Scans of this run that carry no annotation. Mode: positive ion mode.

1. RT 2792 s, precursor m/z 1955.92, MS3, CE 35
m/z|Height [%]
1763.420|14
1825.164|30
1856.435|14
1893.947|22
1898.683|100
1906.961|14
1908.087|17
1912.058|21
1914.450|42
1920.439|24
1925.012|45
1927.112|20
1946.668|24
1948.825|21

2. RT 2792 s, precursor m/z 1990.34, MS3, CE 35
m/z|Height [%]
1843.042|20
1843.728|23
1880.476|33
1895.142|30
1958.859|37
1961.310|46
1963.986|60
1965.474|33
1966.728|44
1968.929|37
1983.173|42
1984.902|43
1986.448|100
1987.919|26

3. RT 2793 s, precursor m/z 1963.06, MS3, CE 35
m/z|Height [%]
1832.971|5
1866.511|7
1884.625|11
1897.224|5
1907.531|35
1913.997|10
1920.272|17
1921.976|48
1922.865|100
1925.403|37
1937.190|12
1957.357|14
1958.997|22
1960.787|16

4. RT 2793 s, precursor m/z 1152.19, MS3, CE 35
m/z|Height [%]
682.119|39
888.237|29
932.239|46
1004.670|28
1035.604|34
1041.936|31
1052.675|75
1053.908|40
1081.024|36
1105.070|30
1113.140|38
1119.087|25
1133.651|76
1134.811|100

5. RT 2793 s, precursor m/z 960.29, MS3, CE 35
m/z|Height [%]
601.942|6
625.746|7
658.742|9
669.601|7
672.357|10
757.302|6
781.658|7
811.994|8
847.094|41
864.139|19
913.234|7
937.508|100
941.463|13
949.808|12

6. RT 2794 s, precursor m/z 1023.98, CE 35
m/z|Height [%]
441.332|11
817.906|12
849.960|12
882.139|15
914.187|72
935.662|15
954.078|16
977.609|78
991.587|66
994.557|26
1000.317|100
1000.949|13
1003.251|20
1006.033|40

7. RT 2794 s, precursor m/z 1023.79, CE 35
m/z|Height [%]
742.686|40
763.528|64
791.535|77
860.742|42
892.070|100
979.492|61
995.957|80
1006.669|86

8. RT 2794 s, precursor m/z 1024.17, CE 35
m/z|Height [%]
730.973|11
742.469|12
898.577|15
899.747|7
914.507|49
963.459|21
977.115|6
977.717|45
991.608|100
992.367|7
1000.205|92
1001.029|15
1003.183|15
1005.847|67

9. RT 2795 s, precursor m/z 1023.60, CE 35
m/z|Height [%]
444.889|27
585.531|50
626.581|25
646.638|33
714.124|61
720.773|80
721.774|23
760.429|42
789.711|38
795.771|23
918.639|89
938.747|24
994.594|25
996.063|100

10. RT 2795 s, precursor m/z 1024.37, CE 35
m/z|Height [%]
742.526|12
780.802|6
817.819|7
850.084|7
898.656|17
914.551|54
954.218|7
954.976|7
963.460|15
977.792|85
991.710|99
1000.387|100
1003.177|9
1005.986|36

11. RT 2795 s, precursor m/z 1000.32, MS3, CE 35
m/z|Height [%]
377.979|40
439.548|64
559.894|94
561.272|100
850.220|58
899.000|59

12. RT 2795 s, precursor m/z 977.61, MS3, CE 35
m/z|Height [%]
664.553|40
939.284|100

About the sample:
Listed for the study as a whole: food metagenome, blank sample
Mass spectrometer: LTQ-FT (Thermo Fisher Scientific)
Sample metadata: organism: food metagenome; food: Yogurt
Project: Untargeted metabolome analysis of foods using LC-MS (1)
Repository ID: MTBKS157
